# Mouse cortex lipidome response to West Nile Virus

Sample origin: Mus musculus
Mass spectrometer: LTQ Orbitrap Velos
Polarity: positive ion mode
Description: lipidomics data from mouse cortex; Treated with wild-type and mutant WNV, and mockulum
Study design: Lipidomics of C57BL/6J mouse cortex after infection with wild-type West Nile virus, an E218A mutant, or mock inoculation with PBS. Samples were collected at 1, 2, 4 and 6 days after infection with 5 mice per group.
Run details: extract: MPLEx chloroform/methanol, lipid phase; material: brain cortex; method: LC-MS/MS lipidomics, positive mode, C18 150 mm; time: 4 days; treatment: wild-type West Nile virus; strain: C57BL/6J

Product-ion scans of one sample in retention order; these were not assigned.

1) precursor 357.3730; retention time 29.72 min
Mz 340.401 Int 0.070, Mz 326.260 Int 0.055, Mz 324.696 Int 0.063, Mz 299.866 Int 0.082, Mz 287.009 Int 0.173, Mz 226.978 Int 0.068, Mz 171.100 Int 0.096, Mz 128.953 Int 0.193, Mz 115.039 Int 1.000

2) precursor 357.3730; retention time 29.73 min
Mz 339.171 Int 0.459, Mz 297.232 Int 0.131, Mz 283.159 Int 0.111, Mz 269.127 Int 0.125, Mz 255.195 Int 0.197, Mz 247.308 Int 0.086, Mz 245.162 Int 1.000, Mz 227.206 Int 0.363, Mz 133.076 Int 0.318, Mz 115.064 Int 0.496

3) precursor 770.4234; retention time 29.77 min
Mz 753.485 Int 0.054, Mz 728.438 Int 0.020, Mz 727.399 Int 1.000, Mz 647.523 Int 0.087, Mz 629.435 Int 0.166, Mz 548.396 Int 0.172, Mz 341.411 Int 0.026, Mz 223.019 Int 0.099, Mz 206.077 Int 0.034

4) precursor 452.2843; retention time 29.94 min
Mz 436.379 Int 0.217, Mz 435.268 Int 0.456, Mz 434.417 Int 0.402, Mz 410.251 Int 0.093, Mz 408.127 Int 0.149, Mz 407.227 Int 1.000, Mz 389.385 Int 0.096, Mz 367.104 Int 0.141, Mz 352.247 Int 0.145, Mz 332.235 Int 0.097

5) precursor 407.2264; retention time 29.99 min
Mz 223.071 Int 0.108, Mz 222.067 Int 0.372, Mz 182.978 Int 0.079, Mz 179.062 Int 0.242, Mz 177.046 Int 0.101, Mz 164.967 Int 0.088, Mz 136.972 Int 1.000, Mz 125.015 Int 0.337, Mz 111.117 Int 0.517, Mz 108.978 Int 0.117

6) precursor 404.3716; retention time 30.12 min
Mz 387.269 Int 0.028, Mz 330.245 Int 1.000, Mz 329.242 Int 0.159, Mz 138.021 Int 0.041, Mz 137.018 Int 0.307, Mz 104.992 Int 0.028

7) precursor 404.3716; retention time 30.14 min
Mz 387.376 Int 0.142, Mz 386.287 Int 0.077, Mz 359.211 Int 0.043, Mz 344.171 Int 0.028, Mz 341.182 Int 0.060, Mz 331.286 Int 0.030, Mz 330.239 Int 1.000, Mz 329.219 Int 0.218, Mz 137.959 Int 0.041, Mz 136.962 Int 0.135

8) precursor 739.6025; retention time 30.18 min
Mz 729.159 Int 0.516, Mz 723.536 Int 0.980, Mz 722.591 Int 1.000, Mz 721.906 Int 0.467, Mz 666.678 Int 0.877, Mz 642.435 Int 0.784, Mz 599.440 Int 0.474, Mz 485.244 Int 0.443, Mz 400.340 Int 0.716, Mz 183.984 Int 0.524

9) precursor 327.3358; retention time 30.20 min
Mz 310.290 Int 0.328, Mz 309.081 Int 0.625, Mz 283.154 Int 0.343, Mz 267.980 Int 0.293, Mz 267.226 Int 0.383, Mz 255.089 Int 0.327, Mz 250.926 Int 1.000, Mz 221.074 Int 0.327, Mz 194.969 Int 0.370, Mz 174.837 Int 0.268

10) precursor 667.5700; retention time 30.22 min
Mz 649.640 Int 1.000, Mz 609.391 Int 0.734, Mz 607.312 Int 0.435, Mz 604.890 Int 0.374, Mz 593.247 Int 0.408, Mz 585.056 Int 0.389, Mz 473.217 Int 0.481, Mz 398.185 Int 0.399, Mz 383.026 Int 0.376, Mz 171.978 Int 0.531

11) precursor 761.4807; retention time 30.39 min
Mz 219.173 Int 0.124, Mz 185.076 Int 0.120, Mz 184.073 Int 1.000

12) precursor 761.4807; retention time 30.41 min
Mz 744.589 Int 0.157, Mz 743.868 Int 0.131, Mz 688.446 Int 0.175, Mz 687.591 Int 0.160, Mz 632.381 Int 0.084, Mz 576.375 Int 0.079, Mz 403.230 Int 0.059, Mz 219.067 Int 1.000, Mz 203.124 Int 0.061, Mz 183.979 Int 0.164

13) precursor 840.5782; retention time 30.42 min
Mz 699.525 Int 0.099, Mz 681.512 Int 0.083, Mz 655.560 Int 0.152, Mz 633.580 Int 0.216, Mz 341.304 Int 0.194, Mz 310.309 Int 0.059, Mz 207.997 Int 1.000, Mz 184.073 Int 0.833, Mz 120.966 Int 0.138, Mz 95.085 Int 0.079

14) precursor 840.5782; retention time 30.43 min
Mz 822.593 Int 0.842, Mz 804.628 Int 0.088, Mz 797.680 Int 0.108, Mz 781.527 Int 0.256, Mz 753.588 Int 0.248, Mz 699.625 Int 0.240, Mz 655.587 Int 1.000, Mz 633.681 Int 0.171, Mz 341.382 Int 0.086, Mz 207.967 Int 0.113

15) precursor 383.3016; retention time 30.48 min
Mz 366.411 Int 0.395, Mz 365.422 Int 1.000, Mz 355.344 Int 0.118, Mz 353.790 Int 0.123, Mz 350.090 Int 0.129, Mz 348.426 Int 0.139, Mz 325.135 Int 0.134, Mz 323.328 Int 0.142, Mz 247.287 Int 0.602, Mz 131.071 Int 0.116

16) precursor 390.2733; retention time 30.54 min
Mz 373.183 Int 1.000, Mz 372.193 Int 0.034, Mz 307.126 Int 0.387, Mz 306.144 Int 0.106, Mz 251.173 Int 0.024, Mz 207.001 Int 0.137, Mz 205.931 Int 0.117, Mz 185.162 Int 0.025, Mz 171.037 Int 0.043, Mz 170.067 Int 0.047

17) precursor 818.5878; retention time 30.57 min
Mz 775.453 Int 0.086, Mz 739.908 Int 0.040, Mz 682.176 Int 0.043, Mz 677.474 Int 0.155, Mz 558.265 Int 0.038, Mz 383.026 Int 0.041, Mz 341.301 Int 0.046, Mz 184.073 Int 1.000, Mz 134.089 Int 0.045, Mz 133.085 Int 0.181

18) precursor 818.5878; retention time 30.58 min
Mz 801.683 Int 0.710, Mz 800.539 Int 1.000, Mz 782.546 Int 0.129, Mz 775.553 Int 0.212, Mz 774.668 Int 0.067, Mz 732.926 Int 0.070, Mz 731.557 Int 0.137, Mz 695.626 Int 0.127, Mz 677.572 Int 0.183, Mz 633.646 Int 0.613

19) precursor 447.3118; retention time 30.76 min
Mz 447.313 Int 1.000, Mz 430.286 Int 0.042, Mz 429.302 Int 0.450, Mz 348.244 Int 0.051, Mz 233.084 Int 0.154, Mz 222.067 Int 0.025, Mz 204.057 Int 0.034, Mz 178.041 Int 0.040, Mz 167.000 Int 0.023, Mz 149.023 Int 0.028

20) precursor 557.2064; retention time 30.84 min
Mz 540.045 Int 1.000, Mz 538.718 Int 0.052, Mz 512.405 Int 0.020, Mz 511.435 Int 0.024, Mz 494.454 Int 0.028, Mz 493.545 Int 0.033, Mz 339.923 Int 0.114, Mz 183.076 Int 0.107

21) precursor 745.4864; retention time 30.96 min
Mz 745.490 Int 0.561, Mz 728.492 Int 0.399, Mz 727.638 Int 0.214, Mz 689.439 Int 0.110, Mz 672.348 Int 0.140, Mz 647.643 Int 0.211, Mz 604.523 Int 0.082, Mz 463.300 Int 0.048, Mz 219.089 Int 1.000, Mz 203.143 Int 0.082

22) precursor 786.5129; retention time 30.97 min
Mz 743.395 Int 0.109, Mz 684.175 Int 0.056, Mz 645.484 Int 0.064, Mz 645.424 Int 0.076, Mz 555.742 Int 0.069, Mz 402.922 Int 0.058, Mz 208.070 Int 0.089, Mz 207.996 Int 0.122, Mz 184.073 Int 1.000, Mz 172.087 Int 0.060

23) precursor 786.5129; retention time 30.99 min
Mz 769.692 Int 0.222, Mz 768.483 Int 0.244, Mz 743.378 Int 1.000, Mz 727.478 Int 0.369, Mz 712.234 Int 0.221, Mz 688.520 Int 0.405, Mz 645.571 Int 0.518, Mz 601.700 Int 0.162, Mz 563.368 Int 0.182, Mz 183.984 Int 0.197

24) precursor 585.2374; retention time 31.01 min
Mz 576.753 Int 0.401, Mz 568.374 Int 0.299, Mz 567.523 Int 0.472, Mz 566.848 Int 0.237, Mz 540.346 Int 0.324, Mz 539.359 Int 0.319, Mz 522.504 Int 0.870, Mz 521.469 Int 1.000, Mz 388.409 Int 0.124, Mz 380.385 Int 0.144

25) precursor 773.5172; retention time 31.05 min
Mz 730.384 Int 1.000, Mz 713.358 Int 0.119, Mz 675.520 Int 0.173, Mz 632.410 Int 0.398, Mz 342.306 Int 0.140, Mz 341.305 Int 0.201, Mz 225.095 Int 0.160, Mz 208.069 Int 0.161, Mz 177.112 Int 0.139, Mz 133.085 Int 0.472

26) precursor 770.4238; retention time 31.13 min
Mz 753.443 Int 0.069, Mz 727.428 Int 1.000, Mz 647.468 Int 0.110, Mz 629.457 Int 0.165, Mz 548.382 Int 0.207, Mz 341.323 Int 0.041, Mz 223.026 Int 0.101, Mz 206.084 Int 0.025

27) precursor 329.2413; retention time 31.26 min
Mz 311.206 Int 0.917, Mz 293.197 Int 0.103, Mz 284.184 Int 0.138, Mz 269.278 Int 0.118, Mz 255.194 Int 0.153, Mz 252.941 Int 1.000, Mz 251.015 Int 0.466, Mz 209.076 Int 0.090, Mz 203.185 Int 0.084, Mz 197.142 Int 0.102

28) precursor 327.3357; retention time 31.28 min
Mz 310.286 Int 0.097, Mz 309.251 Int 0.225, Mz 299.207 Int 0.055, Mz 291.261 Int 0.042, Mz 283.248 Int 0.045, Mz 281.265 Int 0.159, Mz 271.139 Int 0.044, Mz 267.150 Int 0.144, Mz 250.964 Int 1.000, Mz 175.018 Int 0.115

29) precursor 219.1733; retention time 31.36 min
Mz 203.187 Int 0.390, Mz 201.138 Int 1.000, Mz 177.209 Int 0.422, Mz 175.119 Int 0.698, Mz 163.173 Int 0.649, Mz 151.121 Int 0.181, Mz 149.140 Int 0.048, Mz 135.042 Int 0.255, Mz 134.063 Int 0.088

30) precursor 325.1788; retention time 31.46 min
Mz 308.357 Int 0.219, Mz 307.251 Int 1.000, Mz 290.362 Int 0.108, Mz 281.108 Int 0.051, Mz 269.276 Int 0.046, Mz 240.253 Int 0.103, Mz 198.157 Int 0.057, Mz 170.167 Int 0.089, Mz 156.195 Int 0.047, Mz 149.120 Int 0.042

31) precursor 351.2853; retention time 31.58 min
Mz 334.343 Int 1.000, Mz 319.113 Int 0.178, Mz 309.357 Int 0.156, Mz 307.184 Int 0.218, Mz 305.152 Int 0.277, Mz 263.143 Int 0.199, Mz 249.216 Int 0.329, Mz 193.018 Int 0.346, Mz 192.211 Int 0.613, Mz 151.180 Int 0.131

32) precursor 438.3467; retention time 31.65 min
Mz 438.342 Int 1.000, Mz 406.810 Int 0.026, Mz 284.295 Int 0.051, Mz 266.283 Int 0.170, Mz 157.898 Int 0.034, Mz 155.897 Int 0.029, Mz 151.885 Int 0.026, Mz 149.024 Int 0.037, Mz 120.862 Int 0.026, Mz 98.984 Int 0.078

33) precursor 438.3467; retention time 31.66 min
Mz 421.388 Int 0.050, Mz 420.324 Int 0.185, Mz 403.464 Int 0.043, Mz 394.311 Int 0.024, Mz 393.301 Int 1.000, Mz 392.348 Int 0.264, Mz 324.880 Int 0.028, Mz 260.196 Int 0.028

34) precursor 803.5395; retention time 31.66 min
Mz 791.865 Int 0.058, Mz 679.490 Int 0.169, Mz 662.479 Int 0.218, Mz 658.669 Int 0.063, Mz 463.218 Int 0.116, Mz 373.994 Int 0.058, Mz 198.943 Int 0.155, Mz 185.077 Int 0.068, Mz 184.073 Int 1.000, Mz 110.892 Int 0.064

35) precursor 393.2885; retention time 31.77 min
Mz 375.276 Int 0.910, Mz 333.170 Int 0.242, Mz 281.083 Int 0.729, Mz 280.080 Int 0.772, Mz 262.179 Int 0.334, Mz 155.051 Int 0.414, Mz 151.019 Int 0.360, Mz 150.066 Int 0.364, Mz 149.054 Int 1.000, Mz 114.082 Int 0.218

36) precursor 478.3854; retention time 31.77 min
Mz 475.325 Int 0.043, Mz 461.445 Int 0.118, Mz 295.272 Int 0.110, Mz 184.073 Int 0.889, Mz 176.036 Int 0.048, Mz 169.084 Int 0.041, Mz 124.999 Int 1.000, Mz 123.114 Int 0.048, Mz 123.080 Int 0.036, Mz 96.994 Int 0.035

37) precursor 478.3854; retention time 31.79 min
Mz 461.369 Int 0.757, Mz 460.361 Int 1.000, Mz 446.316 Int 0.124, Mz 434.345 Int 0.160, Mz 433.338 Int 0.424, Mz 415.267 Int 0.346, Mz 323.323 Int 0.149, Mz 295.205 Int 0.141, Mz 183.930 Int 0.318, Mz 124.973 Int 0.262

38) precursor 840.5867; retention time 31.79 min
Mz 699.513 Int 0.107, Mz 681.506 Int 0.109, Mz 657.503 Int 0.111, Mz 655.561 Int 0.144, Mz 633.578 Int 0.223, Mz 341.304 Int 0.245, Mz 294.315 Int 0.088, Mz 207.997 Int 0.934, Mz 184.073 Int 1.000, Mz 120.966 Int 0.133

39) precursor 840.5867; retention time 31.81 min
Mz 822.510 Int 1.000, Mz 804.585 Int 0.172, Mz 797.543 Int 0.114, Mz 781.462 Int 0.140, Mz 753.515 Int 0.104, Mz 740.489 Int 0.141, Mz 699.478 Int 0.200, Mz 655.646 Int 0.518, Mz 633.707 Int 0.115, Mz 207.973 Int 0.099

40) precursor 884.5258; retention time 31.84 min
Mz 797.504 Int 1.000, Mz 701.468 Int 0.031, Mz 618.349 Int 0.021, Mz 513.234 Int 0.092, Mz 508.278 Int 0.028, Mz 465.233 Int 0.053, Mz 421.195 Int 0.038, Mz 364.294 Int 0.021, Mz 341.303 Int 0.092, Mz 184.073 Int 0.465

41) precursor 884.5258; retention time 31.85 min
Mz 867.552 Int 0.041, Mz 866.573 Int 0.227, Mz 848.528 Int 0.045, Mz 825.665 Int 0.067, Mz 799.320 Int 0.038, Mz 798.374 Int 0.049, Mz 797.529 Int 1.000, Mz 699.642 Int 0.091, Mz 600.261 Int 0.057, Mz 465.254 Int 0.026

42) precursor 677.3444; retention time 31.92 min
Mz 659.458 Int 0.684, Mz 634.503 Int 0.437, Mz 631.679 Int 0.287, Mz 619.367 Int 0.324, Mz 617.764 Int 0.269, Mz 592.325 Int 0.710, Mz 497.846 Int 0.348, Mz 371.225 Int 0.477, Mz 370.386 Int 1.000, Mz 369.232 Int 0.787

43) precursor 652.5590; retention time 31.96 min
Mz 635.434 Int 0.940, Mz 634.384 Int 0.462, Mz 594.575 Int 1.000, Mz 589.495 Int 0.357, Mz 567.129 Int 0.545, Mz 517.350 Int 0.217, Mz 467.366 Int 0.239, Mz 368.316 Int 0.351, Mz 367.339 Int 0.200, Mz 341.322 Int 0.263

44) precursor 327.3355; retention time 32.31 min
Mz 309.173 Int 0.285, Mz 283.094 Int 0.049, Mz 281.195 Int 0.266, Mz 268.239 Int 0.043, Mz 267.030 Int 0.052, Mz 253.201 Int 0.042, Mz 251.020 Int 1.000, Mz 239.210 Int 0.033, Mz 225.173 Int 0.045, Mz 174.960 Int 0.137

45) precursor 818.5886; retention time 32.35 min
Mz 801.580 Int 0.148, Mz 800.475 Int 1.000, Mz 775.475 Int 0.364, Mz 759.567 Int 0.108, Mz 733.292 Int 0.097, Mz 695.184 Int 0.127, Mz 678.497 Int 0.158, Mz 677.634 Int 0.247, Mz 633.660 Int 0.771, Mz 184.076 Int 0.109

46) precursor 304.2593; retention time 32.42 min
Mz 304.255 Int 0.818, Mz 287.255 Int 1.000, Mz 286.250 Int 0.586, Mz 241.171 Int 0.099, Mz 233.244 Int 0.065, Mz 219.044 Int 0.086, Mz 203.176 Int 0.092, Mz 191.981 Int 0.062, Mz 144.830 Int 0.066, Mz 109.020 Int 0.082

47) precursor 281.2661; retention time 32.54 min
Mz 276.060 Int 0.038, Mz 263.241 Int 1.000, Mz 245.249 Int 0.164, Mz 202.203 Int 0.098, Mz 181.214 Int 0.109, Mz 165.020 Int 0.161, Mz 121.163 Int 0.076

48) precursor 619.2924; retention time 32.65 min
Mz 619.293 Int 0.752, Mz 589.282 Int 0.105, Mz 563.230 Int 0.047, Mz 507.167 Int 0.074, Mz 451.105 Int 0.049, Mz 417.217 Int 0.102, Mz 361.155 Int 0.267, Mz 305.093 Int 0.084, Mz 147.020 Int 0.097, Mz 117.010 Int 1.000

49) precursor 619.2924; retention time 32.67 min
Mz 619.301 Int 1.000, Mz 589.257 Int 0.945, Mz 563.232 Int 0.606, Mz 533.213 Int 0.031, Mz 507.221 Int 0.114, Mz 473.308 Int 0.038, Mz 417.174 Int 0.076, Mz 361.177 Int 0.046

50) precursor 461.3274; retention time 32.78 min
Mz 445.383 Int 0.023, Mz 444.304 Int 1.000, Mz 443.343 Int 0.758, Mz 378.274 Int 0.252, Mz 360.212 Int 0.097, Mz 322.304 Int 0.346, Mz 208.038 Int 0.093, Mz 206.021 Int 0.039, Mz 170.013 Int 0.028

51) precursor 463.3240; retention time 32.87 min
Mz 446.292 Int 0.993, Mz 445.325 Int 1.000, Mz 444.315 Int 0.201, Mz 380.206 Int 0.239, Mz 379.304 Int 0.081, Mz 362.223 Int 0.087, Mz 323.293 Int 0.080, Mz 322.290 Int 0.327, Mz 210.057 Int 0.078, Mz 208.059 Int 0.063

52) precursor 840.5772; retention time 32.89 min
Mz 699.510 Int 0.101, Mz 681.502 Int 0.055, Mz 655.564 Int 0.224, Mz 633.580 Int 0.236, Mz 494.665 Int 0.034, Mz 341.304 Int 0.278, Mz 207.997 Int 1.000, Mz 184.073 Int 0.782, Mz 120.966 Int 0.165, Mz 95.086 Int 0.039

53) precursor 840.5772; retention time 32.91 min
Mz 822.578 Int 0.583, Mz 804.547 Int 0.224, Mz 797.437 Int 0.168, Mz 753.681 Int 0.206, Mz 742.599 Int 0.121, Mz 720.463 Int 0.073, Mz 699.579 Int 0.358, Mz 655.595 Int 1.000, Mz 633.687 Int 0.132, Mz 208.021 Int 0.144

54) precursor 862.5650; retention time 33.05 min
Mz 844.536 Int 0.182, Mz 819.597 Int 0.294, Mz 803.494 Int 0.071, Mz 775.535 Int 1.000, Mz 764.604 Int 0.136, Mz 721.493 Int 0.125, Mz 677.594 Int 0.286, Mz 655.609 Int 0.103, Mz 593.370 Int 0.349, Mz 592.407 Int 0.149

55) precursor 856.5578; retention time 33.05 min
Mz 769.472 Int 0.722, Mz 487.212 Int 0.052, Mz 485.199 Int 0.150, Mz 465.234 Int 0.400, Mz 463.219 Int 0.224, Mz 184.073 Int 1.000, Mz 164.929 Int 0.037, Mz 151.890 Int 0.039, Mz 125.000 Int 0.058, Mz 124.938 Int 0.047

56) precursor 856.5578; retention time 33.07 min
Mz 856.561 Int 0.291, Mz 838.601 Int 0.206, Mz 813.686 Int 0.066, Mz 797.125 Int 0.041, Mz 771.399 Int 0.074, Mz 770.393 Int 0.086, Mz 769.498 Int 1.000, Mz 671.529 Int 0.066, Mz 572.238 Int 0.091, Mz 184.087 Int 0.039

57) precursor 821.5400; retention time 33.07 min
Mz 781.564 Int 0.031, Mz 738.000 Int 0.030, Mz 680.496 Int 0.051, Mz 655.460 Int 0.031, Mz 603.320 Int 0.059, Mz 385.155 Int 0.089, Mz 384.150 Int 0.111, Mz 185.077 Int 0.121, Mz 184.073 Int 1.000, Mz 161.985 Int 0.032

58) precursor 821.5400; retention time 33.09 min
Mz 803.605 Int 1.000, Mz 778.559 Int 0.345, Mz 761.662 Int 0.181, Mz 723.854 Int 0.358, Mz 680.659 Int 0.161, Mz 603.495 Int 0.439, Mz 602.727 Int 0.470, Mz 517.352 Int 0.195, Mz 384.228 Int 0.355, Mz 184.030 Int 0.388

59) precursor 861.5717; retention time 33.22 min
Mz 852.522 Int 0.081, Mz 843.641 Int 0.198, Mz 818.568 Int 0.068, Mz 774.583 Int 0.113, Mz 676.537 Int 0.116, Mz 654.632 Int 0.064, Mz 648.241 Int 0.217, Mz 592.278 Int 1.000, Mz 498.422 Int 0.151, Mz 486.269 Int 0.072

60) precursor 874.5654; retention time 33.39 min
Mz 856.709 Int 0.525, Mz 789.581 Int 0.165, Mz 787.455 Int 0.408, Mz 776.739 Int 0.122, Mz 746.505 Int 0.199, Mz 689.539 Int 1.000, Mz 688.470 Int 0.195, Mz 686.539 Int 0.132, Mz 592.420 Int 0.120, Mz 590.180 Int 0.135

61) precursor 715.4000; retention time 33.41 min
Mz 715.402 Int 1.000, Mz 659.340 Int 0.227, Mz 603.277 Int 0.812, Mz 547.214 Int 0.142

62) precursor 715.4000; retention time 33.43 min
Mz 659.974 Int 0.034, Mz 659.311 Int 1.000, Mz 603.242 Int 0.118

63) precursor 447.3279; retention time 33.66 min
Mz 432.262 Int 0.059, Mz 431.074 Int 0.191, Mz 430.325 Int 0.258, Mz 429.265 Int 1.000, Mz 400.999 Int 0.062, Mz 307.133 Int 0.130, Mz 289.154 Int 0.262, Mz 229.210 Int 0.070, Mz 228.125 Int 0.086, Mz 140.987 Int 0.192

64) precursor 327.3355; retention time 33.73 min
Mz 251.047 Int 0.064, Mz 233.035 Int 0.233, Mz 229.102 Int 0.061, Mz 215.070 Int 0.053, Mz 174.992 Int 0.159, Mz 164.919 Int 0.100, Mz 153.069 Int 0.127, Mz 128.954 Int 0.092, Mz 109.102 Int 0.064, Mz 98.984 Int 1.000

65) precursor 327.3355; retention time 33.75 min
Mz 309.231 Int 0.134, Mz 285.017 Int 0.060, Mz 282.087 Int 0.034, Mz 281.110 Int 0.219, Mz 269.129 Int 0.032, Mz 267.152 Int 0.067, Mz 255.288 Int 0.032, Mz 250.937 Int 1.000, Mz 197.148 Int 0.045, Mz 175.003 Int 0.045

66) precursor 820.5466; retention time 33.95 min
Mz 803.457 Int 0.052, Mz 802.440 Int 0.152, Mz 777.470 Int 0.133, Mz 761.582 Int 0.463, Mz 759.384 Int 0.046, Mz 733.582 Int 0.094, Mz 679.562 Int 0.197, Mz 637.482 Int 0.045, Mz 635.707 Int 0.066, Mz 184.082 Int 1.000

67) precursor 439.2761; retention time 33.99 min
Mz 439.276 Int 0.239, Mz 221.110 Int 1.000, Mz 219.174 Int 0.129

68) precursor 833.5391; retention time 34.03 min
Mz 815.609 Int 0.664, Mz 775.725 Int 0.167, Mz 774.679 Int 0.187, Mz 771.316 Int 0.150, Mz 770.589 Int 0.669, Mz 748.536 Int 0.182, Mz 746.489 Int 1.000, Mz 692.204 Int 0.367, Mz 642.538 Int 0.135, Mz 504.200 Int 0.129

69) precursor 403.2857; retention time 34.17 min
Mz 386.300 Int 1.000, Mz 385.366 Int 0.031, Mz 384.382 Int 0.033, Mz 320.212 Int 0.481, Mz 206.024 Int 0.243, Mz 198.150 Int 0.022, Mz 170.034 Int 0.097

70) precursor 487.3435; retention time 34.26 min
Mz 471.320 Int 0.100, Mz 470.274 Int 1.000, Mz 469.317 Int 0.625, Mz 404.263 Int 0.209, Mz 386.355 Int 0.063, Mz 349.278 Int 0.021, Mz 348.294 Int 0.328, Mz 207.978 Int 0.077, Mz 206.032 Int 0.033

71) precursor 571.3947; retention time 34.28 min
Mz 571.388 Int 1.000, Mz 562.665 Int 0.016, Mz 554.422 Int 0.116, Mz 553.462 Int 0.070, Mz 526.512 Int 0.021, Mz 525.352 Int 0.011, Mz 513.335 Int 0.020, Mz 508.507 Int 0.050, Mz 507.534 Int 0.014, Mz 197.237 Int 0.013

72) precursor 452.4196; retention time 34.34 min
Mz 435.366 Int 1.000, Mz 434.310 Int 0.623, Mz 416.363 Int 0.166, Mz 411.172 Int 0.160, Mz 408.319 Int 0.125, Mz 407.396 Int 0.685, Mz 406.456 Int 0.213, Mz 389.221 Int 0.183, Mz 371.224 Int 0.106, Mz 366.923 Int 0.142

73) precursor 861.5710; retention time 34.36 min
Mz 852.891 Int 0.209, Mz 843.620 Int 0.581, Mz 818.591 Int 0.271, Mz 802.538 Int 0.331, Mz 774.651 Int 0.779, Mz 773.549 Int 0.260, Mz 770.570 Int 1.000, Mz 763.579 Int 0.221, Mz 686.539 Int 0.193, Mz 676.579 Int 0.644

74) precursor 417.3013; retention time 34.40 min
Mz 401.457 Int 0.026, Mz 400.285 Int 1.000, Mz 399.305 Int 0.038, Mz 372.307 Int 0.026, Mz 334.214 Int 0.522, Mz 278.275 Int 0.042, Mz 214.246 Int 0.028, Mz 212.261 Int 0.028, Mz 206.025 Int 0.245, Mz 170.027 Int 0.094

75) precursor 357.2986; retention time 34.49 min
Mz 340.325 Int 1.000, Mz 339.358 Int 0.566, Mz 312.338 Int 0.043, Mz 269.014 Int 0.104, Mz 247.308 Int 0.040, Mz 245.177 Int 0.291, Mz 227.232 Int 0.044, Mz 133.067 Int 0.092, Mz 114.996 Int 0.121, Mz 113.140 Int 0.081

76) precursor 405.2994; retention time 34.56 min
Mz 388.257 Int 0.926, Mz 387.262 Int 0.090, Mz 322.210 Int 1.000, Mz 321.216 Int 0.075, Mz 264.268 Int 0.143, Mz 208.069 Int 0.565, Mz 206.072 Int 0.040, Mz 198.221 Int 0.063, Mz 170.096 Int 0.176, Mz 149.023 Int 0.351

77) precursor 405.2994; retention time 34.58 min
Mz 388.240 Int 1.000, Mz 387.259 Int 0.276, Mz 322.170 Int 0.478, Mz 289.203 Int 0.231, Mz 275.114 Int 0.218, Mz 261.023 Int 0.192, Mz 246.996 Int 0.311, Mz 208.073 Int 0.257, Mz 149.009 Int 0.150, Mz 141.107 Int 0.131

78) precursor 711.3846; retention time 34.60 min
Mz 692.806 Int 0.131, Mz 668.344 Int 0.112, Mz 666.370 Int 0.277, Mz 653.382 Int 1.000, Mz 626.246 Int 0.170, Mz 617.155 Int 0.113, Mz 613.698 Int 0.463, Mz 591.590 Int 0.126, Mz 590.568 Int 0.123, Mz 570.742 Int 0.115

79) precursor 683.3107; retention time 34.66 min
Mz 667.115 Int 0.023, Mz 666.251 Int 1.000, Mz 664.551 Int 0.045, Mz 638.391 Int 0.128, Mz 637.363 Int 0.022, Mz 623.574 Int 0.021, Mz 598.141 Int 0.044, Mz 563.620 Int 0.055, Mz 497.997 Int 0.020

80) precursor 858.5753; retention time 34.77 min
Mz 858.584 Int 0.084, Mz 771.487 Int 0.028, Mz 673.514 Int 0.129, Mz 651.533 Int 0.060, Mz 207.997 Int 0.391, Mz 184.073 Int 1.000, Mz 125.000 Int 0.027, Mz 120.966 Int 0.088, Mz 110.021 Int 0.022

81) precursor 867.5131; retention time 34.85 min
Mz 849.631 Int 0.619, Mz 782.573 Int 0.169, Mz 780.595 Int 0.081, Mz 769.642 Int 0.178, Mz 713.568 Int 0.094, Mz 695.583 Int 0.276, Mz 639.468 Int 0.097, Mz 621.491 Int 0.082, Mz 483.220 Int 0.174, Mz 385.247 Int 1.000

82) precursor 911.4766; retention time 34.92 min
Mz 911.478 Int 1.000, Mz 583.240 Int 0.028, Mz 561.257 Int 0.015, Mz 527.213 Int 0.227, Mz 509.203 Int 0.364, Mz 373.210 Int 0.029, Mz 198.974 Int 0.012, Mz 176.992 Int 0.030, Mz 142.948 Int 0.008, Mz 124.937 Int 0.020

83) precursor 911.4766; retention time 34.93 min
Mz 893.589 Int 0.023, Mz 527.246 Int 0.038, Mz 510.221 Int 0.152, Mz 509.205 Int 1.000

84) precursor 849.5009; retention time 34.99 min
Mz 831.578 Int 0.705, Mz 806.475 Int 0.450, Mz 791.296 Int 0.192, Mz 775.650 Int 0.157, Mz 764.656 Int 0.198, Mz 757.439 Int 0.268, Mz 695.554 Int 0.404, Mz 465.231 Int 0.321, Mz 385.345 Int 1.000, Mz 311.168 Int 0.240

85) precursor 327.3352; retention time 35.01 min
Mz 251.046 Int 0.289, Mz 234.038 Int 0.075, Mz 233.035 Int 0.538, Mz 229.101 Int 0.137, Mz 228.094 Int 0.083, Mz 215.069 Int 0.075, Mz 171.080 Int 0.086, Mz 153.069 Int 0.327, Mz 98.984 Int 1.000, Mz 95.085 Int 0.064

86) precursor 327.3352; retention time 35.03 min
Mz 310.255 Int 0.066, Mz 309.155 Int 0.207, Mz 284.755 Int 0.049, Mz 281.273 Int 0.222, Mz 273.307 Int 0.084, Mz 267.258 Int 0.046, Mz 253.149 Int 0.056, Mz 251.043 Int 1.000, Mz 197.115 Int 0.059, Mz 175.012 Int 0.075

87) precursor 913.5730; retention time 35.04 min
Mz 826.551 Int 0.103, Mz 529.219 Int 0.496, Mz 528.217 Int 0.704, Mz 527.214 Int 0.427, Mz 511.209 Int 0.701, Mz 510.206 Int 1.000, Mz 509.203 Int 0.599, Mz 386.275 Int 0.287, Mz 385.273 Int 0.338, Mz 176.992 Int 0.156

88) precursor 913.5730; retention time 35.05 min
Mz 895.607 Int 0.083, Mz 868.473 Int 0.070, Mz 828.384 Int 0.098, Mz 826.571 Int 0.146, Mz 512.288 Int 0.072, Mz 511.248 Int 0.446, Mz 510.235 Int 1.000, Mz 509.225 Int 0.813, Mz 386.303 Int 0.381, Mz 385.254 Int 0.541

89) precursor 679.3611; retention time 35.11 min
Mz 662.450 Int 0.243, Mz 661.423 Int 1.000, Mz 633.365 Int 0.138, Mz 621.459 Int 0.156, Mz 620.796 Int 0.118, Mz 574.399 Int 0.129, Mz 427.268 Int 0.143, Mz 369.442 Int 0.184, Mz 345.337 Int 0.125, Mz 340.664 Int 0.148

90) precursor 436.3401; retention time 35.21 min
Mz 298.243 Int 0.049, Mz 251.048 Int 0.074, Mz 210.950 Int 0.115, Mz 172.151 Int 0.078, Mz 171.149 Int 0.156, Mz 155.894 Int 0.051, Mz 155.125 Int 0.092, Mz 154.122 Int 0.165, Mz 149.023 Int 0.230, Mz 98.984 Int 1.000

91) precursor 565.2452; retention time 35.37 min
Mz 509.188 Int 1.000, Mz 453.105 Int 0.068, Mz 377.161 Int 0.023, Mz 335.172 Int 0.177, Mz 279.152 Int 0.069, Mz 271.266 Int 0.098, Mz 241.232 Int 0.032, Mz 215.108 Int 0.055

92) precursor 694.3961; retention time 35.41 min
Mz 694.396 Int 1.000, Mz 673.274 Int 0.163, Mz 647.961 Int 0.125, Mz 638.421 Int 0.817, Mz 637.251 Int 0.238, Mz 627.395 Int 0.075, Mz 541.424 Int 0.111, Mz 524.540 Int 0.085, Mz 420.515 Int 0.141, Mz 375.166 Int 0.127

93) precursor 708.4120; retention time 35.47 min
Mz 689.541 Int 0.151, Mz 652.371 Int 0.839, Mz 626.121 Int 0.437, Mz 622.445 Int 1.000, Mz 593.279 Int 0.859, Mz 592.321 Int 0.230, Mz 567.689 Int 0.627, Mz 533.342 Int 0.170, Mz 528.515 Int 0.384, Mz 454.280 Int 0.774

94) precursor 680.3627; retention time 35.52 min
Mz 663.546 Int 0.513, Mz 639.979 Int 0.256, Mz 621.617 Int 0.272, Mz 583.347 Int 0.249, Mz 557.590 Int 0.169, Mz 521.552 Int 0.279, Mz 510.211 Int 0.170, Mz 397.130 Int 0.234, Mz 341.380 Int 1.000, Mz 323.353 Int 0.274

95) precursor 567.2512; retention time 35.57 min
Mz 511.193 Int 1.000, Mz 510.134 Int 0.311, Mz 455.143 Int 0.047, Mz 454.057 Int 0.053, Mz 378.143 Int 0.054, Mz 337.201 Int 0.145, Mz 336.207 Int 0.134, Mz 335.289 Int 0.058, Mz 280.055 Int 0.040, Mz 243.153 Int 0.088

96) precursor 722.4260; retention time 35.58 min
Mz 703.604 Int 1.000, Mz 678.829 Int 0.477, Mz 666.506 Int 0.699, Mz 625.587 Int 0.232, Mz 581.660 Int 0.271, Mz 542.676 Int 0.792, Mz 507.487 Int 0.382, Mz 504.254 Int 0.713, Mz 382.260 Int 0.968, Mz 365.285 Int 0.337

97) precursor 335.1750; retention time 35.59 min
Mz 283.228 Int 0.043, Mz 281.174 Int 0.080, Mz 279.089 Int 1.000, Mz 277.153 Int 0.070, Mz 271.254 Int 0.350, Mz 243.172 Int 0.411, Mz 231.180 Int 0.040, Mz 223.123 Int 0.187, Mz 215.200 Int 0.099, Mz 213.122 Int 0.039

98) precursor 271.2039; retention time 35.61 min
Mz 243.282 Int 0.029, Mz 215.072 Int 1.000, Mz 213.104 Int 0.054, Mz 178.177 Int 0.035, Mz 159.143 Int 0.341, Mz 147.171 Int 0.078, Mz 145.098 Int 0.104

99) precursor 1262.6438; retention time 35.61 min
Mz 1203.555 Int 0.132, Mz 1177.924 Int 0.191, Mz 1158.047 Int 0.109, Mz 966.332 Int 0.050, Mz 952.140 Int 1.000, Mz 950.519 Int 0.368, Mz 942.628 Int 0.114, Mz 883.822 Int 0.044, Mz 832.662 Int 0.121, Mz 735.212 Int 0.137

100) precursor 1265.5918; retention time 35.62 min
Mz 1247.293 Int 0.061, Mz 1236.010 Int 0.035, Mz 1101.535 Int 0.044, Mz 983.530 Int 0.033, Mz 646.753 Int 0.025, Mz 645.345 Int 0.681, Mz 644.311 Int 1.000, Mz 643.326 Int 0.878
